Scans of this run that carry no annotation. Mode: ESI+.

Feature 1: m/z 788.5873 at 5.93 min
[184.0723, 5] / [603.5344, 34] / [647.5029, 100] / [730.5374, 33]

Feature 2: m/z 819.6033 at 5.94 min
[184.0720, 97] / [185.0748, 13] / [339.2880, 26] / [340.2915, 20] / [365.3035, 23] / [366.3076, 25] / [718.5317, 3] / [732.5477, 100] / [802.5664, 24]

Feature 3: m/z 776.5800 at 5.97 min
[184.0731, 15] / [577.5193, 2] / [591.5337, 8] / [635.5027, 23] / [718.5408, 20] / [732.5648, 3] / [756.5344, 1] / [758.5782, 1] / [776.5778, 100]

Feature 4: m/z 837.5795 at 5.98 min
[651.5361, 11] / [652.5388, 100]

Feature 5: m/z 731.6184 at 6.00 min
[124.9997, 2] / [184.0729, 100] / [185.0752, 19] / [186.0773, 5] / [713.5881, 2]

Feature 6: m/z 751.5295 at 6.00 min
[476.3128, 3] / [478.3309, 5] / [549.4949, 4] / [566.5216, 18] / [568.5048, 5] / [579.5256, 12] / [610.4846, 4] / [692.5056, 9] / [749.1001, 2] / [751.5375, 100]

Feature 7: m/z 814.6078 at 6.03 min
[184.0732, 6] / [341.3050, 4] / [342.3092, 5] / [343.3120, 2] / [627.5362, 13] / [628.5345, 21] / [629.5408, 100] / [673.5135, 2] / [756.5540, 49]

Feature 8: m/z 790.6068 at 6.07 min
[184.0732, 14] / [605.5419, 2] / [732.5538, 100] / [790.6063, 19]

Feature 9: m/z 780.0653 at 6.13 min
[184.0763, 25] / [575.5143, 14] / [591.5431, 9] / [597.4851, 72] / [721.4772, 100] / [721.5728, 14] / [758.5732, 19] / [759.5500, 8] / [759.5822, 26] / [760.6031, 18]

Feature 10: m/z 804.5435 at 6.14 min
[184.0743, 2] / [599.5042, 2] / [604.5406, 2] / [621.4877, 13] / [745.4765, 15] / [746.5528, 1] / [758.5675, 1] / [758.5995, 1] / [759.5649, 2] / [804.5510, 100]

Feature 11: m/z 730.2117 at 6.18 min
[184.0724, 100] / [185.0744, 7] / [588.5035, 10] / [589.5067, 29] / [601.5128, 4] / [712.5708, 5] / [720.5632, 3]

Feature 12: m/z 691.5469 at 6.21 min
[549.4866, 10] / [550.4906, 100]

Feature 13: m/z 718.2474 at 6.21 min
[125.0001, 2] / [184.0735, 100] / [185.0754, 16] / [538.5193, 9] / [556.5300, 9] / [577.5070, 3] / [700.5914, 4]

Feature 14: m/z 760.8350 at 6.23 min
[86.0978, 3] / [125.0005, 7] / [184.0732, 100] / [185.0762, 55] / [186.0779, 30] / [619.5285, 5] / [758.1528, 9]

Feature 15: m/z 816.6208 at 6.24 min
[184.0734, 12] / [630.5561, 2] / [631.5569, 11] / [675.5253, 9] / [758.5700, 100]

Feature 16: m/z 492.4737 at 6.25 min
[82.0653, 3] / [224.2342, 7] / [236.2352, 70] / [254.2490, 15] / [256.2547, 2] / [264.2682, 27] / [282.2817, 2] / [363.1862, 3] / [474.4715, 17] / [492.4770, 100]

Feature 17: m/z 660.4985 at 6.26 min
[237.2196, 3] / [311.2555, 8] / [322.2121, 19] / [339.2865, 43] / [350.2455, 2] / [396.2552, 1] / [462.2892, 3] / [519.4799, 11] / [642.4786, 1] / [660.4930, 100]

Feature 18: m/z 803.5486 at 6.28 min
[184.0724, 21] / [339.2911, 38] / [367.3202, 50] / [575.5019, 53] / [604.5330, 11] / [617.5433, 12] / [618.5522, 100] / [662.5165, 75] / [716.5192, 38] / [758.5664, 12]

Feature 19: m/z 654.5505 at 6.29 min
[337.2665, 6] / [339.2816, 6] / [339.2995, 10] / [367.3236, 2] / [601.5145, 43] / [619.5040, 3] / [619.5323, 34] / [636.5829, 3] / [637.2989, 9] / [654.5547, 100]

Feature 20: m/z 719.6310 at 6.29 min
[124.9986, 2] / [184.0727, 100] / [576.5046, 12] / [577.5085, 10] / [578.5139, 47]

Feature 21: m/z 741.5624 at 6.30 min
[311.2588, 3] / [312.2617, 3] / [313.2746, 5] / [314.2782, 4] / [599.5044, 14] / [600.5071, 100]

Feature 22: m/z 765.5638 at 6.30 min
[579.5359, 2] / [580.5362, 19] / [623.5049, 8] / [624.5077, 100]

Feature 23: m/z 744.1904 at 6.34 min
[184.0732, 85] / [185.0755, 9] / [313.2770, 11] / [314.2731, 7] / [315.2839, 10] / [575.5049, 24] / [600.5103, 15] / [601.5087, 48] / [602.5078, 59] / [603.5121, 100]

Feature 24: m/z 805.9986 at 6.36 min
[184.0730, 22] / [623.5009, 9] / [650.5332, 3] / [746.5625, 4] / [746.5858, 4] / [747.4844, 5] / [747.5122, 4] / [747.5720, 100] / [748.5868, 6] / [796.5958, 3]

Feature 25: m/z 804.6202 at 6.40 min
[184.0724, 17] / [649.5164, 3] / [746.5671, 100] / [804.6122, 57]

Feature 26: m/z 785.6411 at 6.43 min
[86.0973, 3] / [125.0001, 8] / [184.0729, 100] / [185.0755, 42] / [602.5209, 2] / [783.0842, 13]

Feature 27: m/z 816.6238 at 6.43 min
[184.0712, 10] / [341.3052, 4] / [342.3079, 5] / [343.3111, 2] / [629.5493, 13] / [630.5513, 20] / [631.5551, 100] / [675.5304, 19] / [758.5653, 29]

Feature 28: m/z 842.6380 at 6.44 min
[184.0722, 11] / [657.5704, 3] / [784.5840, 100] / [842.6351, 24]

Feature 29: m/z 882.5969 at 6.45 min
[605.5481, 100] / [822.5366, 2] / [865.5813, 13]

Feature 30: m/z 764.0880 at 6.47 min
[184.0724, 6] / [185.0764, 2] / [340.2850, 2] / [579.5351, 100] / [623.4987, 48] / [625.5219, 2] / [721.4752, 3] / [734.5735, 8]

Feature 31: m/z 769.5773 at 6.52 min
[339.2899, 3] / [340.2935, 4] / [341.2958, 3] / [579.5353, 6] / [580.5386, 58] / [625.5183, 2] / [626.5228, 24] / [627.5270, 21] / [628.5303, 100] / [752.5528, 6]

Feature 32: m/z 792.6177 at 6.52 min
[184.0732, 19] / [605.5518, 3] / [606.5558, 5] / [607.5553, 25] / [651.5336, 60] / [734.5699, 100]

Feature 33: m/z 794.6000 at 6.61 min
[184.0732, 9] / [366.3098, 3] / [605.5485, 77] / [651.5348, 5] / [652.5358, 13] / [653.5369, 100] / [760.5804, 7] / [761.5880, 8] / [777.5651, 6] / [786.5877, 3]

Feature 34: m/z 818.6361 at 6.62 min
[184.0721, 12] / [633.5736, 2] / [760.5858, 100] / [818.6391, 23]

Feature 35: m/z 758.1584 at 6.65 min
[184.0722, 100] / [185.0753, 6] / [615.5248, 3] / [616.5289, 5] / [617.5336, 9] / [756.1642, 3]

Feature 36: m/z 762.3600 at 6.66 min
[86.0968, 3] / [124.9995, 6] / [184.0722, 100] / [185.0752, 48] / [186.0768, 24] / [760.1586, 10]

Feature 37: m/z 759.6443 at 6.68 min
[124.9998, 2] / [184.0732, 100] / [185.0755, 2]

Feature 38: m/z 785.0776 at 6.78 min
[124.9993, 3] / [184.0726, 100] / [185.0766, 7] / [760.5841, 3] / [761.5882, 3] / [782.5672, 3] / [783.5746, 4]

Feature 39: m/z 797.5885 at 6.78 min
[184.0724, 11] / [592.5337, 2] / [614.5157, 4] / [625.5147, 4] / [628.5394, 12] / [738.5102, 5] / [749.5085, 6] / [786.5939, 50] / [787.6050, 2] / [797.5845, 100]

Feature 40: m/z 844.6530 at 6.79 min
[184.0724, 11] / [786.5991, 100] / [844.6486, 21]

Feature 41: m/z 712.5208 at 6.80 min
[265.2649, 1] / [266.2823, 1] / [349.2740, 16] / [350.2459, 7] / [363.2907, 13] / [364.2619, 9] / [472.2760, 1] / [571.5089, 9] / [694.5182, 1] / [712.5240, 100]

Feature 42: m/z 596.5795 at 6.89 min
[59.0628, 48] / [309.1613, 22] / [312.2612, 27] / [325.2398, 72] / [353.2667, 58] / [519.4493, 46] / [520.5085, 35] / [561.4575, 22] / [561.4909, 15] / [579.4568, 100]

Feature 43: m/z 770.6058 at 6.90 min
[339.2891, 5] / [340.2933, 6] / [341.3007, 6] / [342.3090, 3] / [627.5366, 16] / [628.5394, 25] / [629.5413, 100]

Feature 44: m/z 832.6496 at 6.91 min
[184.0725, 12] / [604.5404, 4] / [745.5521, 3] / [774.5999, 100] / [832.6498, 25]

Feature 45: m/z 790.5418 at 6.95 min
[164.0079, 1] / [184.0733, 3] / [185.0760, 1] / [186.0781, 1] / [605.5491, 10] / [627.5389, 2] / [649.5157, 16] / [667.5265, 1] / [747.4890, 9] / [790.5392, 100]

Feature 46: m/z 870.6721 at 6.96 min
[184.0730, 10] / [769.5579, 2] / [812.6152, 100] / [870.6705, 21]

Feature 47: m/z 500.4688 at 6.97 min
[121.1025, 3] / [135.1166, 2] / [219.2073, 6] / [237.2200, 7] / [281.2453, 100] / [343.2820, 27] / [483.4393, 45] / [500.4668, 37]

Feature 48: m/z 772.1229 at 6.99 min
[184.0720, 22] / [185.0754, 4] / [342.3072, 4] / [343.3099, 3] / [577.5167, 5] / [603.5361, 4] / [628.5356, 12] / [629.5402, 27] / [630.5466, 100] / [631.5522, 63]

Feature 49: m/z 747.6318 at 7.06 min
[184.0732, 47] / [185.0747, 4] / [604.5382, 23] / [605.5399, 17] / [606.5432, 100]

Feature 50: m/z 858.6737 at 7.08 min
[184.0731, 11] / [630.5540, 6] / [675.5292, 5] / [771.5760, 6] / [799.5184, 4] / [799.5498, 3] / [800.6171, 100] / [858.6801, 23]

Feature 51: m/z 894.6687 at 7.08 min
[184.0721, 9] / [709.6091, 24] / [762.6113, 3] / [763.6016, 14] / [836.6174, 100]

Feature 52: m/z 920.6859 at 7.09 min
[184.0735, 8] / [264.2685, 3] / [577.5723, 6] / [578.5818, 9] / [735.6159, 4] / [762.6094, 3] / [860.5676, 8] / [862.6311, 100] / [902.6848, 17] / [920.6825, 54]

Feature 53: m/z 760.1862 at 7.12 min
[124.9997, 2] / [184.0735, 100] / [185.0760, 7] / [618.5527, 8] / [619.5569, 17] / [742.6320, 3]

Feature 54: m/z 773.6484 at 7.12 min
[184.0733, 21] / [630.5528, 23] / [631.5563, 17] / [632.5586, 100] / [762.6017, 10]

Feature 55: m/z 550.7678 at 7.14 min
[69.0760, 31] / [264.2687, 100] / [269.2259, 20] / [534.5367, 85]

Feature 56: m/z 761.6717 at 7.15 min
[124.9997, 2] / [184.0728, 100] / [185.0753, 23] / [186.0776, 4] / [618.5596, 3] / [619.5610, 3] / [620.5609, 14] / [743.6327, 3]

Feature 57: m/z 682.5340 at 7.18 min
[227.1808, 3] / [245.2275, 3] / [263.2405, 3] / [293.2233, 5] / [311.2373, 7] / [337.2734, 55] / [385.2753, 23] / [647.4971, 8] / [665.5140, 21] / [682.5421, 100]

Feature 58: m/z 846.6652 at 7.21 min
[184.0732, 11] / [705.5819, 2] / [788.6169, 100] / [846.6678, 23]

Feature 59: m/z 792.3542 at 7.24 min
[184.0729, 100] / [185.0757, 48] / [186.0776, 45] / [187.0801, 10] / [607.5576, 6] / [651.5360, 17]

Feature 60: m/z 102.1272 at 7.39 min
[60.0471, 100] / [60.0839, 17] / [61.0679, 2] / [102.1295, 92]

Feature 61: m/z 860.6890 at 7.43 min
[184.0723, 10] / [677.5441, 3] / [773.5962, 2] / [801.5466, 5] / [802.6319, 100]

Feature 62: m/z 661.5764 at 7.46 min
[311.2528, 22] / [312.2588, 18] / [313.2731, 43] / [314.2764, 78] / [315.2787, 70] / [316.2818, 27] / [387.2782, 13] / [390.3102, 15] / [626.5151, 56] / [644.5289, 100]

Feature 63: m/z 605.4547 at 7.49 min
[215.1436, 1] / [223.0505, 3] / [271.2060, 3] / [279.1140, 8] / [335.1773, 6] / [337.2715, 1] / [549.2460, 2] / [587.5006, 5] / [603.5128, 1] / [605.4547, 100]

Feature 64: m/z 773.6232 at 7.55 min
[184.0728, 5] / [631.5637, 11] / [632.5676, 100]

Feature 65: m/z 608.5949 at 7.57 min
[309.2428, 18] / [313.2747, 15] / [339.2888, 100] / [341.3062, 12] / [440.2091, 16] / [495.2663, 13] / [496.2654, 51] / [552.3322, 40] / [573.4868, 70] / [591.4976, 11]

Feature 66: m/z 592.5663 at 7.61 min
[236.2430, 3] / [250.2518, 3] / [262.2507, 33] / [264.2667, 4] / [280.2654, 5] / [290.2862, 4] / [556.5504, 10] / [574.5541, 100] / [575.3871, 3] / [592.5633, 33]

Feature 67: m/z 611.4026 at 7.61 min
[311.2588, 33] / [312.2625, 32] / [313.2749, 13] / [314.2779, 13] / [337.2747, 7] / [338.2778, 9] / [339.2900, 54] / [340.2937, 62] / [576.5067, 100] / [594.5185, 12]

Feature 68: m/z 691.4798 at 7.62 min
[293.1802, 6] / [301.1395, 3] / [319.1902, 5] / [321.2116, 13] / [377.2436, 2] / [413.2588, 9] / [576.5119, 8] / [631.4608, 29] / [673.6228, 4] / [691.4885, 100]

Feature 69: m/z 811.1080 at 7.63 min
[184.0717, 29] / [627.5739, 35] / [627.6017, 31] / [628.5848, 6] / [669.5865, 46] / [670.5753, 45] / [751.5850, 100] / [752.5563, 20] / [752.6051, 9] / [809.0375, 6]

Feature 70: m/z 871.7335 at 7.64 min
[184.0728, 17] / [813.6841, 100] / [871.7377, 15]

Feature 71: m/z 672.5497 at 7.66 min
[293.2246, 4] / [311.2357, 7] / [325.2738, 4] / [327.2883, 65] / [349.2734, 5] / [363.2889, 4] / [385.2716, 13] / [637.5073, 15] / [655.5294, 17] / [672.5534, 100]

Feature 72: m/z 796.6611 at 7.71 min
[184.0723, 4] / [250.2520, 18] / [264.2688, 2] / [598.5883, 14] / [600.6094, 2] / [616.5991, 49] / [634.6108, 6] / [655.5663, 38] / [778.6550, 100] / [796.6512, 86]

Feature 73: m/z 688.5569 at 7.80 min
[149.0229, 24] / [313.2659, 11] / [339.2909, 18] / [340.2908, 31] / [341.2996, 14] / [365.3021, 9] / [389.2635, 11] / [393.3724, 11] / [653.5464, 18] / [671.5394, 100]

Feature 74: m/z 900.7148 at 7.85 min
[184.0725, 9] / [601.5232, 3] / [842.6631, 100] / [900.7117, 38]

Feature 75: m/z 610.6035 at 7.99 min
[270.2423, 5] / [311.2561, 32] / [313.2745, 16] / [337.2700, 7] / [339.2882, 49] / [341.3044, 8] / [575.5013, 100] / [593.5083, 5] / [593.5266, 3] / [593.5425, 3]

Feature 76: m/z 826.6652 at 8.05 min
[184.0726, 12] / [628.6285, 1] / [643.6213, 1] / [645.6384, 1] / [646.6400, 2] / [684.5984, 1] / [685.6112, 35] / [767.6099, 3] / [808.6909, 8] / [826.6618, 100]

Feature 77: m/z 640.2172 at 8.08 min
[266.2558, 2] / [339.2895, 50] / [340.2932, 75] / [341.2964, 36] / [603.5318, 4] / [604.5378, 50] / [605.5416, 100] / [622.5501, 5] / [623.5514, 10]

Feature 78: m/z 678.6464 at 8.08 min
[339.2905, 23] / [340.2931, 39] / [341.2988, 23] / [353.2686, 28] / [378.3118, 23] / [379.2870, 82] / [381.2980, 100] / [601.5194, 55] / [643.5547, 66] / [661.5624, 84]

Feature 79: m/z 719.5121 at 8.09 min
[321.2093, 28] / [347.2235, 2] / [377.2359, 4] / [578.5229, 3] / [604.5356, 3] / [659.4865, 39] / [719.5178, 100]

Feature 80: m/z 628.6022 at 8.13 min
[262.2531, 31] / [327.2902, 7] / [328.2935, 19] / [329.2969, 12] / [339.2895, 9] / [340.2940, 17] / [341.2962, 12] / [593.5428, 71] / [610.5912, 9] / [628.5964, 100]

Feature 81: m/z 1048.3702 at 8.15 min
[725.0930, 9] / [737.5933, 36] / [737.6304, 5] / [738.1008, 100] / [738.5905, 10] / [738.6179, 7] / [744.0898, 5] / [751.0778, 4] / [1031.6392, 21] / [1048.3755, 81]

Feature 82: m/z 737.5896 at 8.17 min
[418.3186, 3] / [427.3153, 3] / [579.5374, 6] / [655.5152, 24] / [655.5507, 8] / [669.5215, 2] / [669.5388, 5] / [669.5670, 5] / [702.5665, 8] / [737.5908, 100]

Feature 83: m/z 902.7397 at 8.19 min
[184.0740, 9] / [603.5347, 50] / [815.7027, 9] / [844.6791, 100]

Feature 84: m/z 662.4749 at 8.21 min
[269.2279, 8] / [271.2430, 9] / [287.2371, 14] / [289.2529, 14] / [339.2894, 100] / [341.3047, 90] / [361.2733, 17] / [363.2908, 20] / [627.5323, 58] / [645.5447, 62]

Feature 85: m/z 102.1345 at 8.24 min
[57.0723, 3] / [58.0667, 7] / [60.0468, 100] / [60.0832, 51] / [61.0691, 4] / [74.0966, 3] / [84.0826, 5]

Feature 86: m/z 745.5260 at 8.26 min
[321.2101, 13] / [345.2022, 9] / [347.2259, 37] / [373.2352, 27] / [401.2322, 9] / [403.2406, 8] / [429.2635, 12] / [604.5403, 65] / [685.5085, 100] / [685.5380, 11]

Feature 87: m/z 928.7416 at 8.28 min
[184.0731, 7] / [629.5463, 3] / [870.6974, 100]

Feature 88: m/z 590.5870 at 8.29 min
[224.2340, 3] / [236.2373, 27] / [250.2521, 15] / [254.2481, 4] / [268.2639, 2] / [291.2372, 2] / [572.5710, 16] / [573.3934, 5] / [573.4164, 3] / [590.5824, 100]

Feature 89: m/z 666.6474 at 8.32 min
[341.3021, 17] / [342.3073, 20] / [343.3103, 12] / [365.2977, 11] / [367.2825, 19] / [381.3013, 11] / [395.3162, 19] / [575.5024, 10] / [631.5558, 100] / [649.5631, 40]

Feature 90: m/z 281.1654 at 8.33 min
[121.0280, 5] / [122.0316, 4] / [123.0342, 3] / [149.0212, 57] / [150.0262, 81] / [151.0284, 100] / [205.0855, 5] / [206.0884, 9] / [207.0921, 15] / [281.1661, 29]

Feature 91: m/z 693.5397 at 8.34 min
[339.2872, 18] / [340.2912, 29] / [341.2957, 27] / [392.3241, 19] / [393.3289, 31] / [394.3286, 21] / [578.5258, 13] / [658.5758, 100] / [676.5834, 91] / [693.5360, 41]

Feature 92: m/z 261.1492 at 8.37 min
[54.9885, 13] / [98.9771, 100] / [99.9807, 51] / [140.0012, 23] / [158.9947, 79] / [159.0337, 22] / [187.1426, 21] / [201.0603, 69] / [244.1171, 12] / [244.1270, 18]

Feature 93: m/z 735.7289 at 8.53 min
[88.1127, 19] / [184.0723, 7] / [185.0781, 2] / [349.2450, 2] / [612.6108, 3] / [630.6227, 18] / [648.6356, 6] / [675.5392, 2] / [718.6239, 2] / [735.7311, 100]

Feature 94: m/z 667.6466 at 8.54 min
[339.2898, 17] / [340.2936, 17] / [341.3053, 3] / [342.3087, 3] / [366.3085, 3] / [367.3217, 16] / [368.3250, 19] / [631.5671, 3] / [632.5687, 100] / [650.5810, 8]

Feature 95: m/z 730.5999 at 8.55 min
[184.0748, 5] / [381.3015, 8] / [385.3484, 15] / [407.3162, 7] / [409.3324, 9] / [589.4953, 3] / [645.5379, 3] / [672.5765, 3] / [713.5863, 5] / [730.6022, 100]

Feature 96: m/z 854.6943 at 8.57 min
[184.0715, 6] / [671.6459, 1] / [674.6725, 1] / [713.6419, 15] / [794.5814, 2] / [794.6381, 1] / [795.6368, 4] / [836.7214, 1] / [836.7623, 1] / [854.6921, 100]

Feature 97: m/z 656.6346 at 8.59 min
[262.2518, 5] / [290.2826, 4] / [339.2887, 5] / [340.2920, 10] / [341.2967, 6] / [355.3182, 4] / [356.3257, 8] / [357.3266, 5] / [621.5706, 52] / [656.6284, 100]

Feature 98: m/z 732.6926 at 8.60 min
[59.0630, 6] / [184.0721, 37] / [387.3583, 4] / [591.5368, 5] / [631.6185, 4] / [656.6326, 4] / [697.6010, 8] / [715.6032, 5] / [715.6282, 3] / [732.6948, 100]

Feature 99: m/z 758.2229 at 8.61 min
[184.0735, 3] / [221.0846, 3] / [281.0500, 16] / [341.0168, 7] / [355.0681, 5] / [415.0242, 2] / [415.0446, 2] / [429.0876, 8] / [503.1090, 10] / [758.2213, 100]

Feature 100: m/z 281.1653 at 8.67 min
[121.0283, 4] / [122.0306, 4] / [123.0317, 4] / [149.0224, 56] / [150.0259, 80] / [151.0279, 100] / [205.0849, 4] / [206.0886, 9] / [207.0906, 18] / [281.1660, 22]

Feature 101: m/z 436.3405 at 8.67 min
[71.0865, 6] / [149.0228, 53] / [167.0341, 8] / [217.0530, 4] / [279.1572, 5] / [279.1677, 8] / [377.1155, 4] / [377.1281, 15] / [391.2885, 59] / [436.3444, 100]

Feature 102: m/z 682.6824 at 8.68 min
[340.2896, 10] / [382.3370, 10] / [383.3322, 15] / [553.3260, 13] / [609.3953, 17] / [619.6174, 12] / [647.5897, 89] / [665.4569, 74] / [665.5923, 29] / [682.6769, 100]

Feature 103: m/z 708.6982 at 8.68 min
[59.0628, 7] / [410.3333, 3] / [551.3367, 2] / [603.5279, 2] / [607.3823, 2] / [645.6293, 4] / [663.4455, 6] / [663.4762, 2] / [706.4443, 2] / [708.6932, 100]

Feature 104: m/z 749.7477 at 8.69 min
[88.1124, 17] / [102.1292, 2] / [430.3444, 2] / [632.6328, 2] / [641.5599, 2] / [644.6326, 14] / [662.6441, 6] / [667.5361, 3] / [732.6612, 3] / [749.7471, 100]

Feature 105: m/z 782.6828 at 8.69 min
[523.4714, 14] / [537.4575, 13] / [549.4891, 38] / [577.5190, 77] / [599.4948, 13] / [641.6182, 22] / [697.5764, 14] / [723.4910, 19] / [765.6558, 13] / [782.6812, 100]

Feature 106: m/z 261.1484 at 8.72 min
[98.9734, 100] / [99.9760, 52] / [139.9978, 59] / [141.0028, 14] / [159.0339, 18] / [160.0016, 22] / [160.0327, 36] / [200.9693, 12] / [201.0673, 12] / [226.1837, 9]

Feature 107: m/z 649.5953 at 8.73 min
[262.2535, 13] / [263.2546, 10] / [264.2688, 6] / [265.2757, 3] / [281.2673, 2] / [613.6131, 11] / [631.6197, 100] / [649.6030, 71]

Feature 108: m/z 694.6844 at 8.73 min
[341.3031, 21] / [342.3080, 36] / [392.3213, 28] / [393.3262, 19] / [395.3148, 100] / [423.3462, 25] / [579.5323, 82] / [603.5350, 39] / [659.5854, 97] / [677.5933, 54]

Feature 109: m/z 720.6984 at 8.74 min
[314.2769, 8] / [339.2865, 13] / [340.2915, 11] / [341.2943, 7] / [420.3569, 15] / [421.3580, 16] / [423.3588, 10] / [605.5483, 13] / [685.5997, 100] / [703.6071, 79]

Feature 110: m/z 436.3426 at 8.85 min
[149.0227, 54] / [167.0360, 5] / [261.0369, 9] / [261.1469, 6] / [279.1583, 9] / [377.1269, 15] / [391.2823, 66] / [401.3092, 9] / [419.3228, 12] / [436.3403, 100]

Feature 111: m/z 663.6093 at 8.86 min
[262.2498, 4] / [276.2684, 5] / [339.2907, 4] / [383.1396, 11] / [439.2010, 27] / [495.2670, 95] / [551.3238, 95] / [607.3896, 100] / [627.6276, 7] / [645.6385, 64]

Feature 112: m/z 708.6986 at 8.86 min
[59.0625, 14] / [381.2985, 24] / [409.3316, 100] / [437.3613, 18] / [521.4563, 4] / [575.5048, 14] / [603.5347, 45] / [631.5668, 14] / [632.6301, 6] / [691.5890, 5]

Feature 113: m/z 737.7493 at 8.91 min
[88.1131, 32] / [264.2661, 4] / [579.5380, 1] / [614.6248, 2] / [632.6332, 25] / [650.6461, 9] / [702.5729, 1] / [702.6120, 1] / [720.5081, 1] / [737.7500, 100]

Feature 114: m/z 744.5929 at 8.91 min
[197.0795, 11] / [339.2889, 13] / [367.3204, 15] / [421.3687, 40] / [444.3174, 7] / [445.3621, 9] / [603.5370, 46] / [605.5482, 8] / [709.6119, 81] / [727.6222, 100]

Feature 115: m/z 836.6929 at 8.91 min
[519.4419, 17] / [537.4501, 30] / [547.4724, 70] / [549.4872, 100] / [563.4671, 30] / [565.4827, 33] / [575.5057, 25] / [591.4979, 22] / [801.6962, 39] / [819.7093, 16]

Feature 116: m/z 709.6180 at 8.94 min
[59.0626, 9] / [409.3311, 42] / [410.3344, 52] / [603.5360, 7] / [604.5367, 49] / [632.6314, 5] / [633.6372, 4] / [650.6460, 3] / [692.5927, 3] / [709.6176, 100]

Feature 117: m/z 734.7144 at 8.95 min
[184.0732, 32] / [409.3306, 25] / [435.3466, 60] / [437.3635, 47] / [463.3759, 100] / [491.4100, 42] / [519.4421, 31] / [547.4694, 84] / [601.5188, 30] / [734.7098, 91]

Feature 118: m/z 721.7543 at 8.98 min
[311.2571, 5] / [339.2884, 20] / [340.2930, 17] / [397.2742, 6] / [421.3674, 18] / [422.3712, 25] / [449.3994, 4] / [450.4003, 8] / [686.6163, 100] / [704.6253, 18]

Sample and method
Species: Homo sapiens
Study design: Lipidomics of HuH-7_Lok liver cell lines with stable overexpression or shRNA knockdown of NAFLD-associated genes such as PNPLA3, GCKR, PPP1R3B and TM6SF2. All cells were loaded with oleate-BSA before collection. The design compares modified lines with vector or non-targeting controls.
Sample: medium: delipidated serum DMEM; material: HuH-7_Lok liver cell line cells; genotype: TM6SF2 knockdown (shRNA); strain: HuH-7_Lok; treatment: BSA-oleate; dose: 200 µM oleate for 24 h
Title: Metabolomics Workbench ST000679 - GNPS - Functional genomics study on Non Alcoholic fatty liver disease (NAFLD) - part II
